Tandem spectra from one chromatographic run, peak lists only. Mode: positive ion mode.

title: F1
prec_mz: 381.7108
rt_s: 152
mz_array: [101.077, 119.050, 120.083, 128.086, 129.067, 129.103, 130.105, 136.077, 137.080, 146.095, 147.044, 169.106, 169.132, 181.098, 202.084, 209.126, 211.119, 215.140, 216.142, 226.155, 232.145, 239.116, 239.150, 240.101, 240.136, 241.135, 254.151, 257.123, 258.076, 292.129, 343.233, 350.182, 367.203, 368.208, 379.209, 380.210]
intensity_array: [34, 54, 40, 25, 36, 260, 24, 999, 88, 47, 95, 26, 26, 169, 27, 27, 39, 406, 24, 29, 30, 71, 180, 72, 198, 24, 24, 52, 46, 37, 51, 24, 39, 27, 54, 28]

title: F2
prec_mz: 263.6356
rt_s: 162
mz_array: [102.058, 110.073, 111.077, 120.083, 129.103, 130.088, 138.067, 141.067, 143.119, 147.117, 156.078, 157.133, 166.063, 169.061, 178.136, 181.109, 209.105, 210.105, 223.156, 227.114, 228.117, 234.124, 244.167, 245.140, 245.171, 251.147]
intensity_array: [36, 999, 70, 40, 20, 28, 50, 61, 94, 34, 52, 21, 88, 33, 32, 86, 178, 21, 36, 780, 89, 39, 74, 23, 24, 77]

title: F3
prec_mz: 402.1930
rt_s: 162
mz_array: [102.059, 129.105, 130.051, 148.061, 155.155, 157.099, 169.137, 173.094, 181.134, 183.147, 185.091, 187.107, 197.129, 198.129, 199.105, 201.088, 213.124, 217.082, 218.987, 227.067, 230.150, 235.092, 240.017, 240.134, 241.119, 245.077, 258.150, 309.155, 312.175, 327.165, 332.146, 355.162, 355.206, 356.138, 373.172, 374.170]
intensity_array: [231, 639, 382, 999, 153, 343, 220, 339, 183, 420, 471, 414, 198, 203, 157, 306, 155, 324, 169, 239, 203, 635, 220, 589, 285, 426, 606, 180, 146, 369, 465, 353, 205, 327, 894, 203]

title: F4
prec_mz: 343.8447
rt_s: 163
mz_array: [101.077, 102.052, 110.072, 120.083, 127.089, 129.104, 130.088, 143.078, 147.115, 155.083, 155.099, 167.118, 169.138, 171.073, 183.117, 196.055, 213.088, 215.139, 216.143, 217.133, 218.137, 222.028, 226.157, 227.137, 231.125, 240.131, 244.166, 245.132, 245.168, 248.149, 249.133, 256.014, 266.160, 267.161, 272.160, 341.184]
intensity_array: [87, 85, 999, 361, 119, 350, 180, 85, 138, 103, 118, 110, 126, 97, 104, 134, 157, 648, 101, 390, 102, 103, 227, 123, 193, 91, 776, 151, 135, 155, 124, 100, 247, 139, 105, 174]

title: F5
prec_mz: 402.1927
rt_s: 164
mz_array: [102.058, 129.104, 130.051, 141.102, 148.062, 157.099, 167.083, 171.076, 173.093, 181.136, 183.152, 185.091, 187.108, 197.131, 199.075, 213.127, 217.081, 218.087, 227.064, 230.151, 235.091, 240.134, 245.078, 258.146, 280.130, 298.173, 310.158, 314.133, 316.152, 327.169, 332.143, 333.148, 344.142, 355.163, 356.151, 373.172]
intensity_array: [188, 480, 444, 159, 999, 352, 165, 127, 394, 205, 313, 568, 210, 130, 235, 139, 316, 148, 129, 207, 848, 535, 215, 412, 155, 150, 115, 205, 139, 213, 426, 112, 143, 260, 194, 766]

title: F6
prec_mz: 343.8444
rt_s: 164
mz_array: [110.073, 111.077, 115.090, 120.083, 129.103, 130.092, 147.114, 148.068, 151.088, 155.093, 156.088, 166.093, 167.087, 167.118, 169.134, 181.100, 183.123, 195.074, 196.062, 213.087, 215.139, 217.134, 226.115, 226.156, 227.139, 244.129, 244.166, 245.137, 245.172, 249.137, 266.159, 268.135, 288.142, 296.163, 338.677, 341.179]
intensity_array: [999, 172, 72, 206, 494, 151, 274, 80, 75, 142, 80, 82, 115, 86, 82, 94, 113, 190, 133, 89, 272, 320, 73, 187, 130, 75, 800, 124, 207, 80, 362, 103, 107, 98, 84, 320]

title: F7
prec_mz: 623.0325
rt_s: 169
mz_array: [269.937, 289.942, 329.957, 331.951, 351.960, 373.963, 393.969, 395.969, 413.978, 415.973, 455.987, 457.985, 475.994, 477.990, 540.005, 541.009, 558.016, 559.018, 623.032]
intensity_array: [39, 61, 38, 101, 80, 37, 180, 41, 123, 126, 165, 43, 210, 359, 957, 123, 306, 44, 999]

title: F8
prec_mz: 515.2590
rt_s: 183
mz_array: [110.074, 127.085, 129.106, 147.114, 155.082, 169.096, 173.089, 186.124, 187.109, 205.085, 209.132, 211.050, 213.082, 214.123, 217.133, 226.157, 242.110, 244.166, 259.090, 266.154, 267.078, 267.143, 268.073, 268.130, 270.108, 284.125, 302.134, 303.135, 311.991, 326.163, 339.160, 396.178, 424.222, 456.242, 513.260, 513.316]
intensity_array: [168, 89, 121, 46, 387, 54, 56, 234, 70, 51, 56, 51, 48, 47, 68, 71, 49, 281, 66, 89, 142, 50, 49, 56, 92, 55, 999, 112, 46, 55, 51, 47, 48, 48, 129, 52]

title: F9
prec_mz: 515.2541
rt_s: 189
mz_array: [110.076, 127.088, 129.103, 141.105, 147.078, 155.083, 167.118, 169.096, 181.093, 183.111, 183.158, 186.123, 187.127, 195.077, 195.111, 197.135, 205.087, 209.095, 211.144, 214.116, 215.137, 217.139, 226.125, 226.157, 231.121, 244.135, 244.167, 245.132, 268.126, 270.188, 284.118, 302.133, 303.137, 324.194, 325.147, 402.243]
intensity_array: [210, 357, 125, 83, 77, 380, 62, 103, 63, 72, 69, 416, 93, 65, 86, 63, 238, 71, 88, 100, 80, 65, 65, 104, 138, 186, 69, 60, 73, 191, 107, 999, 132, 65, 93, 93]

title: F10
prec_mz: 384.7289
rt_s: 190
mz_array: [95.063, 110.074, 112.088, 118.085, 129.104, 130.052, 136.078, 143.118, 147.081, 155.093, 157.106, 169.063, 169.096, 171.078, 173.130, 175.122, 183.148, 186.089, 190.096, 195.115, 211.151, 226.156, 227.105, 231.124, 232.127, 237.131, 244.132, 246.169, 249.163, 254.161, 266.127, 270.188, 271.189, 286.150, 335.218, 382.260]
intensity_array: [98, 709, 180, 229, 172, 304, 170, 147, 118, 97, 111, 96, 130, 97, 114, 109, 284, 134, 105, 98, 114, 109, 404, 999, 125, 112, 208, 97, 99, 227, 135, 289, 190, 155, 116, 146]

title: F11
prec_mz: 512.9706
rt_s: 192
mz_array: [110.074, 127.088, 129.099, 130.051, 136.075, 145.067, 147.079, 155.081, 169.100, 186.125, 198.123, 203.107, 214.126, 219.120, 226.154, 227.103, 231.126, 232.122, 240.093, 244.129, 244.167, 245.131, 253.183, 254.151, 263.109, 266.127, 268.128, 270.191, 302.133, 303.138, 308.682, 313.151, 365.222, 426.237, 491.311, 511.314]
intensity_array: [258, 173, 338, 160, 183, 105, 515, 402, 111, 233, 108, 93, 101, 90, 85, 276, 343, 187, 91, 999, 267, 405, 91, 93, 93, 124, 122, 116, 810, 145, 94, 183, 96, 89, 91, 119]

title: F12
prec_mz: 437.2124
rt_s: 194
mz_array: [110.074, 112.089, 116.071, 120.083, 129.100, 130.089, 136.079, 152.083, 155.081, 156.078, 169.098, 171.071, 180.077, 181.062, 183.151, 185.063, 187.107, 194.127, 195.115, 199.106, 203.105, 221.108, 223.172, 225.087, 227.102, 228.095, 228.133, 231.108, 234.124, 244.124, 249.169, 257.155, 368.218, 388.217, 425.229, 437.214]
intensity_array: [493, 52, 56, 86, 47, 61, 78, 65, 58, 999, 58, 64, 122, 66, 116, 47, 107, 47, 51, 66, 73, 57, 61, 63, 63, 50, 93, 58, 55, 67, 110, 56, 59, 52, 60, 277]

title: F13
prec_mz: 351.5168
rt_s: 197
mz_array: [110.072, 111.079, 129.104, 136.078, 138.125, 141.102, 147.077, 155.088, 156.054, 157.108, 158.092, 175.121, 178.132, 185.092, 187.108, 195.118, 203.104, 205.097, 217.087, 222.126, 223.156, 224.158, 231.132, 238.140, 239.152, 240.132, 244.169, 247.114, 251.148, 252.155, 253.120, 294.181, 309.154, 309.668, 333.177, 344.172]
intensity_array: [915, 106, 322, 185, 106, 82, 168, 103, 79, 131, 85, 89, 318, 112, 225, 110, 191, 92, 82, 83, 999, 317, 176, 92, 141, 221, 115, 79, 349, 97, 106, 126, 148, 105, 96, 98]

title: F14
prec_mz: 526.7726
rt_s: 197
mz_array: [110.076, 116.071, 127.088, 129.103, 155.088, 156.079, 187.105, 197.131, 203.102, 204.104, 223.156, 224.157, 226.082, 226.116, 227.101, 239.149, 240.140, 244.128, 244.162, 245.128, 251.150, 252.150, 270.192, 301.151, 302.165, 341.219, 342.219, 355.159, 361.198, 379.211, 426.228, 444.238, 445.249, 501.223, 507.300, 526.768]
intensity_array: [126, 35, 38, 67, 37, 68, 38, 39, 999, 35, 311, 57, 48, 34, 47, 33, 69, 142, 58, 37, 172, 45, 90, 104, 39, 157, 70, 48, 102, 100, 40, 36, 41, 57, 55, 63]

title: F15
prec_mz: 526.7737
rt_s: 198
mz_array: [110.073, 116.073, 129.104, 130.051, 138.125, 143.082, 178.135, 187.110, 197.128, 203.103, 204.106, 211.147, 223.157, 224.162, 226.116, 227.112, 240.136, 244.132, 244.165, 245.174, 251.150, 257.159, 270.192, 301.149, 307.109, 323.206, 341.219, 342.220, 361.196, 376.191, 379.203, 483.214, 484.214, 501.230, 502.229, 526.775]
intensity_array: [171, 30, 77, 27, 32, 26, 29, 54, 29, 999, 54, 28, 298, 62, 31, 53, 72, 173, 54, 26, 126, 34, 159, 76, 27, 27, 184, 48, 114, 45, 90, 57, 41, 40, 29, 67]

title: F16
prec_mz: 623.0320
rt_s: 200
mz_array: [269.936, 287.948, 289.941, 291.936, 329.957, 331.952, 351.959, 353.957, 373.966, 393.970, 395.967, 413.975, 415.971, 455.986, 457.980, 475.993, 477.989, 540.006, 541.008, 558.018, 559.019, 623.032]
intensity_array: [37, 40, 60, 36, 40, 122, 68, 45, 49, 247, 38, 141, 154, 161, 51, 225, 369, 983, 111, 333, 39, 999]

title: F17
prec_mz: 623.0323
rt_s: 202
mz_array: [269.938, 287.947, 289.941, 290.926, 331.953, 351.960, 353.956, 373.965, 393.970, 395.963, 413.975, 415.971, 455.986, 457.983, 475.994, 477.990, 478.989, 540.005, 541.006, 558.017, 623.032]
intensity_array: [39, 51, 50, 34, 87, 100, 39, 35, 189, 49, 129, 125, 138, 54, 178, 364, 54, 867, 104, 284, 999]

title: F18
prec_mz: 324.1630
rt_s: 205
mz_array: [110.075, 112.089, 120.081, 129.103, 175.119, 178.090, 183.128, 183.149, 195.080, 200.151, 210.090, 212.104, 213.088, 227.113, 229.154, 231.125, 244.140, 254.122, 255.111, 269.162, 271.153, 272.135, 273.140, 274.140, 292.164]
intensity_array: [30, 40, 20, 24, 24, 31, 27, 106, 30, 70, 60, 22, 94, 26, 86, 28, 27, 28, 67, 22, 72, 999, 102, 25, 29]

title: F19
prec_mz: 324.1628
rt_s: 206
mz_array: [112.089, 120.081, 129.104, 164.092, 178.092, 183.124, 183.150, 195.078, 199.071, 200.151, 210.089, 213.087, 227.114, 229.155, 244.140, 245.146, 254.125, 255.110, 269.160, 271.152, 272.135, 273.139, 274.137, 292.165]
intensity_array: [42, 25, 37, 21, 61, 48, 77, 32, 27, 73, 35, 84, 32, 97, 24, 22, 33, 62, 29, 59, 999, 127, 23, 29]

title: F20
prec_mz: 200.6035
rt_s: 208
mz_array: [95.066, 103.056, 110.073, 111.077, 120.082, 121.042, 121.085, 125.962, 130.069, 132.082, 135.946, 156.077, 162.104, 166.059, 170.061]
intensity_array: [28, 122, 999, 54, 896, 22, 52, 37, 21, 35, 28, 24, 179, 37, 37]

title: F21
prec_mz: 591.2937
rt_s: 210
mz_array: [110.073, 148.061, 157.098, 178.134, 185.092, 203.103, 217.083, 223.155, 224.157, 235.092, 239.149, 240.134, 251.150, 252.154, 257.161, 314.134, 332.144, 333.147, 361.196, 362.200, 376.188, 379.206, 411.726, 424.716, 425.216, 425.723, 431.213, 460.248, 472.240, 474.252, 484.206, 501.231, 507.307, 517.765, 582.291, 591.292]
intensity_array: [158, 43, 113, 38, 281, 38, 31, 407, 64, 280, 40, 62, 259, 38, 31, 85, 999, 175, 126, 39, 54, 85, 55, 159, 78, 43, 32, 37, 37, 47, 36, 64, 49, 44, 50, 295]

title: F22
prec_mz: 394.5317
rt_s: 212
mz_array: [102.055, 110.073, 120.083, 121.087, 129.104, 130.051, 136.077, 148.061, 155.083, 157.099, 171.076, 175.119, 177.103, 178.135, 187.109, 189.087, 190.090, 197.105, 205.097, 212.131, 217.084, 221.128, 223.156, 224.161, 230.139, 235.096, 239.150, 240.131, 244.166, 251.150, 252.151, 309.181, 357.201, 361.198, 376.189, 379.210]
intensity_array: [32, 166, 194, 27, 81, 75, 36, 83, 33, 35, 33, 26, 172, 47, 27, 999, 86, 24, 28, 26, 24, 22, 198, 21, 28, 27, 25, 50, 24, 100, 21, 65, 36, 83, 26, 30]

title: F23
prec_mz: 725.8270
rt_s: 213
mz_array: [127.038, 145.051, 145.099, 155.084, 187.078, 187.108, 188.107, 189.087, 244.128, 331.160, 357.176, 358.176, 430.224, 454.226, 455.232, 456.238, 511.250, 512.256, 513.259, 517.226, 563.776, 564.276, 588.295, 598.282, 610.322, 611.323, 616.294, 617.287, 644.796, 645.310, 673.312, 674.320, 685.352, 710.328, 722.364, 725.837]
intensity_array: [84, 215, 144, 67, 83, 965, 95, 55, 277, 82, 586, 129, 128, 813, 222, 67, 999, 300, 84, 203, 185, 115, 63, 76, 199, 70, 429, 145, 186, 110, 184, 97, 71, 107, 89, 106]

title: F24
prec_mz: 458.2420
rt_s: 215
mz_array: [110.073, 112.087, 120.082, 127.089, 129.104, 131.120, 143.083, 143.119, 155.082, 171.077, 173.092, 175.119, 183.149, 185.093, 187.109, 201.123, 203.103, 204.106, 213.092, 217.119, 230.113, 231.117, 239.147, 240.133, 242.149, 244.129, 268.130, 286.145, 344.144, 355.165, 371.178, 373.172, 414.196, 444.247, 456.250, 458.236]
intensity_array: [66, 66, 54, 185, 232, 69, 140, 130, 143, 224, 59, 143, 77, 52, 168, 73, 999, 111, 51, 56, 193, 51, 84, 182, 124, 101, 59, 95, 51, 58, 68, 106, 53, 83, 166, 145]

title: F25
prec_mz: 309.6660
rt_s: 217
mz_array: [110.073, 112.088, 120.082, 121.085, 127.089, 129.103, 130.088, 136.078, 143.083, 147.114, 155.083, 156.079, 157.106, 157.132, 158.094, 171.078, 175.120, 177.104, 178.104, 180.090, 183.151, 185.103, 197.102, 214.127, 226.155, 227.105, 231.130, 239.149, 244.135, 244.166, 245.169, 247.110, 283.178, 301.187, 302.189, 303.214]
intensity_array: [116, 69, 999, 107, 147, 292, 70, 81, 135, 149, 150, 55, 48, 53, 56, 201, 154, 577, 54, 52, 67, 49, 98, 46, 157, 61, 47, 79, 69, 674, 89, 87, 63, 352, 84, 47]

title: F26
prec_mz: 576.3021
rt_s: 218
mz_array: [101.073, 110.073, 155.093, 183.150, 195.112, 211.144, 217.119, 218.121, 235.119, 244.130, 249.098, 259.136, 266.125, 267.127, 296.160, 314.170, 315.171, 316.175, 339.202, 357.177, 363.177, 363.677, 364.182, 391.171, 405.722, 406.223, 419.719, 420.220, 468.245, 476.260, 500.237, 517.263, 545.317, 573.314, 574.317, 576.301]
intensity_array: [27, 59, 66, 41, 46, 22, 441, 49, 126, 21, 55, 41, 206, 22, 25, 999, 185, 34, 30, 28, 256, 24, 40, 35, 70, 32, 111, 54, 32, 22, 70, 30, 43, 125, 35, 100]

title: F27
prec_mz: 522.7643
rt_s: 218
mz_array: [110.073, 127.088, 129.104, 130.052, 131.118, 147.076, 148.062, 155.083, 156.079, 157.099, 167.082, 171.077, 183.151, 185.092, 187.109, 217.082, 225.125, 235.092, 239.152, 240.135, 242.150, 244.128, 244.164, 245.077, 258.144, 314.136, 317.145, 332.144, 333.148, 341.219, 355.159, 356.186, 373.171, 444.245, 472.241, 484.206]
intensity_array: [81, 93, 211, 111, 124, 75, 213, 118, 87, 189, 71, 105, 69, 338, 102, 132, 85, 434, 91, 220, 304, 89, 70, 102, 90, 118, 231, 999, 148, 76, 79, 83, 199, 148, 250, 132]

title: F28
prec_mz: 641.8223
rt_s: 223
mz_array: [166.062, 183.150, 195.113, 217.118, 218.120, 235.119, 241.112, 252.080, 266.124, 269.106, 270.109, 296.160, 314.170, 315.174, 316.175, 324.654, 363.177, 380.171, 380.673, 391.173, 397.164, 398.166, 428.697, 429.198, 471.241, 471.745, 485.240, 485.740, 486.242, 524.307, 533.766, 534.268, 573.314, 574.316, 631.277, 641.823]
intensity_array: [27, 23, 24, 337, 29, 56, 22, 26, 35, 177, 24, 23, 999, 170, 26, 23, 100, 154, 60, 30, 150, 29, 46, 25, 44, 24, 104, 51, 25, 21, 48, 25, 84, 28, 47, 171]

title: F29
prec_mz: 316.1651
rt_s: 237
mz_array: [104.054, 112.088, 157.109, 183.125, 195.077, 200.151, 213.087, 227.114, 229.155, 255.109, 272.135, 273.138]
intensity_array: [21, 42, 27, 71, 30, 118, 119, 61, 96, 84, 999, 129]

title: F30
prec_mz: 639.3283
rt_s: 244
mz_array: [127.088, 143.083, 155.082, 171.077, 183.150, 211.145, 217.119, 244.129, 258.145, 268.128, 274.140, 286.140, 314.170, 329.183, 341.181, 353.217, 369.175, 381.212, 411.727, 412.229, 426.199, 428.213, 438.235, 440.238, 456.211, 470.260, 496.761, 497.263, 497.765, 498.265, 555.288, 556.290, 612.308, 613.311, 614.314, 639.333]
intensity_array: [41, 40, 65, 193, 142, 62, 86, 80, 126, 63, 48, 74, 68, 40, 59, 161, 47, 111, 220, 118, 54, 43, 74, 65, 44, 41, 999, 568, 193, 39, 213, 81, 478, 140, 35, 101]

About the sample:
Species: Cutibacterium acnes
MS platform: maXis
Preparation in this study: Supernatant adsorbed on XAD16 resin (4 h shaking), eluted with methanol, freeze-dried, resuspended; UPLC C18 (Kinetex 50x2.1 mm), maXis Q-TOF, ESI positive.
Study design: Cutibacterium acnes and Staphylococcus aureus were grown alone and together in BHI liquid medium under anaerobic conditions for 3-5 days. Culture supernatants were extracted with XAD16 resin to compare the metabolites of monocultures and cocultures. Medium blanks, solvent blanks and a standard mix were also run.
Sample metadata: strain: KPA171202; setting: anaerobic culture; material: culture supernatant XAD16 extract; method: C18 reversed phase, ESI positive, maXis Q-TOF; medium: BHI liquid medium; treatment: monoculture
Dataset: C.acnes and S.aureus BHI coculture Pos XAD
